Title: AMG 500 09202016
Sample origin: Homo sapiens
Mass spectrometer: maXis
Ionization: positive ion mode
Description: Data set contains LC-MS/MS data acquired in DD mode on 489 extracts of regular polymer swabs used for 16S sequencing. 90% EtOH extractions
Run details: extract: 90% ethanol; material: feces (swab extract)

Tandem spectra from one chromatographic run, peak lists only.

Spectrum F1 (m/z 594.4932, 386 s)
peaks:
- [89.057, 3]
- [133.086, 4]
- [177.113, 2]
- [311.295, 100]
- [312.301, 17]
- [549.439, 6]
- [550.443, 2]
- [551.447, 2]
- [594.492, 52]

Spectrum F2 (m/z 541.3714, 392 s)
peaks:
- [407.220, 5]
- [408.230, 5]
- [422.237, 5]
- [434.210, 4]
- [436.228, 5]
- [438.273, 5]
- [510.287, 6]
- [538.292, 43]
- [539.286, 9]
- [541.370, 100]

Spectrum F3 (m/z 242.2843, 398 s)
peaks:
- [133.089, 11]
- [137.132, 11]
- [157.102, 12]
- [195.161, 7]
- [242.284, 100]

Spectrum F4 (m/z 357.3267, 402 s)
peaks:
- [145.075, 4]
- [146.085, 2]
- [159.092, 2]
- [160.100, 21]
- [161.100, 3]
- [173.107, 17]
- [174.110, 3]
- [175.113, 2]
- [187.121, 3]
- [357.327, 100]

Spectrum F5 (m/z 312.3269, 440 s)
peaks:
- [88.079, 4]
- [102.092, 3]
- [119.086, 3]
- [131.083, 4]
- [145.102, 6]
- [157.103, 3]
- [173.126, 3]
- [215.177, 4]
- [308.842, 3]
- [312.330, 100]

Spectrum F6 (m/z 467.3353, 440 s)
peaks:
- [95.094, 10]
- [111.079, 8]
- [132.029, 9]
- [154.115, 7]
- [157.043, 7]
- [226.262, 10]
- [465.310, 7]
- [465.352, 7]
- [465.434, 7]
- [467.332, 100]

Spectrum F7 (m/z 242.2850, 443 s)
peaks:
- [165.165, 12]
- [180.399, 15]
- [242.284, 100]

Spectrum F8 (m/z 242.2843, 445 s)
peaks:
- [85.103, 15]
- [242.284, 100]

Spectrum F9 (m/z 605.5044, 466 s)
peaks:
- [89.061, 8]
- [98.985, 19]
- [116.996, 2]
- [121.103, 3]
- [283.272, 2]
- [367.298, 4]
- [367.358, 100]
- [368.361, 32]
- [369.365, 5]
- [605.509, 3]

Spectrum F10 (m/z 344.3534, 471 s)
peaks:
- [81.069, 10]
- [128.113, 8]
- [173.133, 9]
- [189.163, 8]
- [197.134, 9]
- [215.181, 9]
- [272.246, 14]
- [287.279, 10]
- [342.324, 26]
- [344.354, 100]

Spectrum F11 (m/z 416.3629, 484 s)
peaks:
- [122.071, 17]
- [123.080, 12]
- [125.065, 6]
- [151.076, 100]
- [152.081, 12]
- [177.090, 23]
- [191.105, 13]
- [205.121, 11]
- [219.137, 10]
- [416.364, 77]

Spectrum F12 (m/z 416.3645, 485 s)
peaks:
- [121.067, 5]
- [122.070, 7]
- [123.082, 5]
- [150.068, 5]
- [151.076, 100]
- [152.078, 7]
- [177.092, 10]
- [191.107, 14]
- [205.127, 6]
- [416.366, 61]

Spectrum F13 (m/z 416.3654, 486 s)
peaks:
- [121.068, 4]
- [123.080, 8]
- [150.068, 14]
- [151.076, 100]
- [177.094, 9]
- [190.098, 5]
- [191.108, 19]
- [205.124, 6]
- [414.387, 4]
- [416.366, 42]

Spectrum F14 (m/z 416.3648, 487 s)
peaks:
- [123.080, 16]
- [150.069, 15]
- [151.076, 100]
- [152.079, 17]
- [177.091, 23]
- [191.104, 43]
- [205.125, 13]
- [233.157, 10]
- [414.301, 9]
- [416.361, 63]

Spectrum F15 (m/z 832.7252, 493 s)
peaks:
- [227.201, 44]
- [228.205, 9]
- [255.231, 40]
- [281.114, 7]
- [283.263, 71]
- [284.268, 10]
- [311.295, 20]
- [829.704, 7]
- [830.708, 12]
- [832.725, 100]

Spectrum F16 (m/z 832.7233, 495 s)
peaks:
- [199.171, 41]
- [227.199, 11]
- [283.133, 6]
- [283.262, 26]
- [285.113, 6]
- [311.295, 43]
- [312.295, 12]
- [829.701, 8]
- [830.720, 13]
- [832.723, 100]

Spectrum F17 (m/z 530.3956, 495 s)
peaks:
- [121.065, 7]
- [136.088, 7]
- [137.098, 5]
- [164.084, 19]
- [165.091, 73]
- [166.094, 4]
- [205.124, 6]
- [265.106, 5]
- [430.381, 100]
- [431.385, 23]

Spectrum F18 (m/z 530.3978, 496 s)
peaks:
- [119.088, 3]
- [136.087, 3]
- [137.097, 3]
- [164.084, 13]
- [165.091, 38]
- [166.095, 5]
- [265.111, 3]
- [430.382, 100]
- [431.386, 28]
- [432.386, 4]

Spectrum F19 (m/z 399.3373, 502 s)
peaks:
- [170.085, 11]
- [185.110, 19]
- [186.115, 42]
- [187.121, 8]
- [195.090, 5]
- [197.108, 5]
- [199.123, 6]
- [381.324, 58]
- [397.348, 10]
- [399.337, 100]

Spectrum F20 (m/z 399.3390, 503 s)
peaks:
- [160.097, 10]
- [169.078, 21]
- [170.086, 11]
- [171.091, 9]
- [185.107, 23]
- [186.113, 32]
- [199.121, 10]
- [370.350, 9]
- [381.327, 60]
- [399.339, 100]

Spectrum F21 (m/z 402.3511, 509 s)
peaks:
- [121.064, 6]
- [136.053, 22]
- [137.060, 57]
- [138.068, 28]
- [150.068, 6]
- [177.093, 29]
- [178.053, 4]
- [192.116, 5]
- [400.358, 6]
- [402.351, 100]

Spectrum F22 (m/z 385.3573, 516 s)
peaks:
- [93.072, 3]
- [125.101, 3]
- [159.094, 4]
- [160.101, 13]
- [161.101, 4]
- [173.108, 19]
- [187.124, 5]
- [285.218, 2]
- [383.333, 4]
- [385.356, 100]

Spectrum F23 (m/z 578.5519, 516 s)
peaks:
- [238.249, 3]
- [284.261, 4]
- [310.346, 2]
- [378.409, 5]
- [379.415, 2]
- [424.421, 5]
- [514.531, 2]
- [532.547, 16]
- [533.550, 6]
- [578.551, 100]

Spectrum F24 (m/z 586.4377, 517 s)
peaks:
- [250.061, 23]
- [306.124, 20]
- [362.186, 34]
- [418.253, 47]
- [474.314, 39]
- [475.318, 14]
- [524.507, 14]
- [530.373, 55]
- [531.379, 23]
- [586.438, 100]

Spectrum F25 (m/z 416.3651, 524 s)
peaks:
- [123.081, 5]
- [135.081, 3]
- [150.068, 10]
- [151.076, 63]
- [152.080, 5]
- [177.093, 8]
- [191.108, 13]
- [205.121, 5]
- [206.126, 3]
- [416.365, 100]

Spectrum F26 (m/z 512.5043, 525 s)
peaks:
- [83.085, 13]
- [175.078, 11]
- [176.961, 40]
- [240.269, 94]
- [241.273, 36]
- [258.276, 21]
- [494.492, 100]
- [495.497, 36]
- [509.513, 23]
- [512.503, 93]

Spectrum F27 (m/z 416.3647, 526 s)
peaks:
- [122.073, 2]
- [123.080, 4]
- [150.068, 10]
- [151.076, 54]
- [152.081, 7]
- [164.082, 2]
- [177.092, 6]
- [191.108, 10]
- [205.120, 3]
- [416.365, 100]

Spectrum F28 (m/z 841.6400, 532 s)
peaks:
- [227.200, 3]
- [255.233, 5]
- [256.238, 2]
- [283.264, 4]
- [284.267, 3]
- [311.296, 2]
- [312.300, 2]
- [837.688, 5]
- [838.697, 3]
- [841.639, 100]

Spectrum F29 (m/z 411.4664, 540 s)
peaks:
- [85.122, 16]
- [93.092, 9]
- [95.111, 10]
- [105.114, 12]
- [129.099, 8]
- [133.134, 11]
- [160.138, 13]
- [163.153, 17]
- [187.196, 13]
- [411.467, 100]

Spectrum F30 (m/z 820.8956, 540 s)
peaks:
- [87.065, 7]
- [117.120, 10]
- [227.256, 9]
- [255.295, 19]
- [283.337, 25]
- [284.338, 10]
- [311.381, 11]
- [817.796, 8]
- [818.875, 7]
- [820.890, 100]

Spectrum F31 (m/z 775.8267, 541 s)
peaks:
- [81.092, 6]
- [227.259, 63]
- [228.263, 6]
- [255.296, 100]
- [256.301, 11]
- [283.335, 96]
- [284.337, 18]
- [309.359, 6]
- [311.373, 68]
- [312.378, 13]

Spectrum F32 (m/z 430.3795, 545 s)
peaks:
- [121.067, 5]
- [137.098, 12]
- [149.098, 6]
- [163.113, 9]
- [164.084, 17]
- [165.092, 67]
- [177.092, 9]
- [191.107, 6]
- [205.123, 11]
- [430.381, 100]

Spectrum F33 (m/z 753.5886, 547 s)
peaks:
- [255.231, 1]
- [257.249, 1]
- [283.264, 1]
- [497.348, 1]
- [525.374, 1]
- [749.630, 2]
- [750.639, 3]
- [751.622, 1]
- [753.588, 100]

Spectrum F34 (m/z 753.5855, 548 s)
peaks:
- [255.231, 1]
- [256.235, 1]
- [283.265, 1]
- [284.267, 1]
- [749.621, 1]
- [750.632, 1]
- [753.584, 100]

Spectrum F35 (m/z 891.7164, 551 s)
peaks:
- [255.233, 12]
- [283.264, 100]
- [284.268, 21]
- [311.295, 12]
- [312.298, 2]

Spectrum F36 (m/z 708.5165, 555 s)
peaks:
- [251.046, 15]
- [327.077, 43]
- [383.137, 21]
- [439.203, 36]
- [495.267, 83]
- [496.271, 18]
- [607.395, 25]
- [663.453, 100]
- [664.460, 48]
- [708.514, 22]

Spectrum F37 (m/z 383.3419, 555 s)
peaks:
- [172.102, 11]
- [173.110, 18]
- [174.126, 5]
- [185.105, 5]
- [187.123, 4]
- [200.136, 5]
- [213.139, 6]
- [228.164, 4]
- [287.163, 4]
- [383.341, 100]

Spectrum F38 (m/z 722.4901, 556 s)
peaks:
- [251.046, 23]
- [311.293, 26]
- [327.077, 37]
- [383.142, 27]
- [439.204, 64]
- [495.264, 83]
- [496.267, 25]
- [607.395, 32]
- [663.454, 100]
- [664.464, 32]

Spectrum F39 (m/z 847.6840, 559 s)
peaks:
- [255.232, 12]
- [256.234, 2]
- [283.263, 100]
- [284.268, 20]
- [311.294, 12]
- [312.300, 3]

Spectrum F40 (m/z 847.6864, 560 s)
peaks:
- [255.233, 21]
- [256.237, 4]
- [283.264, 100]
- [284.267, 18]
- [311.294, 21]

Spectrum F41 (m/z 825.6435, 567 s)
peaks:
- [222.059, 1]
- [256.238, 1]
- [283.264, 2]
- [284.266, 3]
- [285.265, 1]
- [311.289, 1]
- [569.405, 2]
- [821.682, 1]
- [822.683, 1]
- [825.645, 100]

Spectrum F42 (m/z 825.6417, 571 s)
peaks:
- [255.235, 1]
- [256.236, 2]
- [283.260, 3]
- [284.270, 3]
- [285.279, 1]
- [311.293, 2]
- [312.297, 2]
- [821.681, 2]
- [822.615, 1]
- [825.645, 100]

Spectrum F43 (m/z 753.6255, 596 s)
peaks:
- [283.265, 1]
- [284.264, 1]
- [311.295, 1]
- [311.389, 1]
- [312.303, 1]
- [469.347, 1]
- [510.478, 1]
- [749.670, 1]
- [751.612, 2]
- [753.623, 100]

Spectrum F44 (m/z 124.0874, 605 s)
peaks:
- [83.059, 4]
- [124.088, 100]

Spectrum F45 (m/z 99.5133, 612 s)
peaks:
- [88.004, 44]
- [92.949, 10]
- [96.010, 28]
- [97.010, 100]
- [97.971, 9]
- [98.008, 11]

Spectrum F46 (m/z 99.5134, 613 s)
peaks:
- [83.997, 2]
- [87.005, 26]
- [88.004, 26]
- [94.043, 3]
- [95.988, 2]
- [96.011, 41]
- [97.011, 100]
- [98.009, 6]

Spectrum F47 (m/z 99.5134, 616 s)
peaks:
- [74.937, 5]
- [86.946, 5]
- [87.006, 55]
- [87.107, 6]
- [88.005, 17]
- [89.002, 7]
- [96.010, 100]
- [97.010, 82]
- [97.032, 8]
- [98.011, 15]

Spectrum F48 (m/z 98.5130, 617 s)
peaks:
- [86.958, 10]
- [87.004, 92]
- [88.954, 9]
- [95.032, 12]
- [96.010, 100]
- [97.010, 48]

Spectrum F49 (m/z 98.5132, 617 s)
peaks:
- [87.006, 100]
- [95.012, 10]
- [96.012, 84]
- [97.011, 21]

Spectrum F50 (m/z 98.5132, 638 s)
peaks:
- [86.009, 15]
- [87.005, 100]
- [90.904, 10]
- [96.011, 67]

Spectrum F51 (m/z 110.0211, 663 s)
peaks:
- [77.998, 14]
- [87.005, 74]
- [87.094, 10]
- [91.116, 11]
- [96.010, 100]
- [98.013, 13]
- [99.949, 11]
- [104.019, 14]
- [105.013, 10]
- [110.022, 5]

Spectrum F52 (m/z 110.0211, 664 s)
peaks:
- [86.008, 15]
- [87.005, 72]
- [90.076, 7]
- [95.012, 7]
- [96.010, 100]
- [98.007, 4]
- [101.943, 5]
- [105.017, 5]

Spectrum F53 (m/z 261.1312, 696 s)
peaks:
- [200.211, 12]
- [241.274, 12]
- [259.119, 8]
- [261.130, 100]

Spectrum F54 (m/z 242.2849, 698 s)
peaks:
- [97.102, 8]
- [107.965, 5]
- [242.284, 100]

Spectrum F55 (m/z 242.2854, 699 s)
peaks:
- [85.103, 6]
- [242.285, 100]

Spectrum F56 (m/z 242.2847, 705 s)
peaks:
- [241.685, 2]
- [241.989, 3]
- [242.258, 14]
- [242.285, 100]
- [242.652, 5]

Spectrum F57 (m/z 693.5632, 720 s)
peaks:
- [80.057, 3]
- [83.082, 1]
- [124.081, 4]
- [177.095, 1]
- [283.264, 6]
- [309.280, 5]
- [349.236, 1]
- [435.307, 1]
- [639.587, 1]
- [693.567, 100]

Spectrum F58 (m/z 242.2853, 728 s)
peaks:
- [85.104, 10]
- [242.286, 100]

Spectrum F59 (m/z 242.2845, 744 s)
peaks:
- [85.102, 16]
- [242.284, 100]

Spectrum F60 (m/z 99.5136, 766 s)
peaks:
- [74.937, 6]
- [86.914, 4]
- [87.004, 38]
- [88.006, 6]
- [88.023, 9]
- [96.009, 30]
- [97.011, 100]
- [97.071, 7]
- [97.886, 4]
- [98.006, 6]
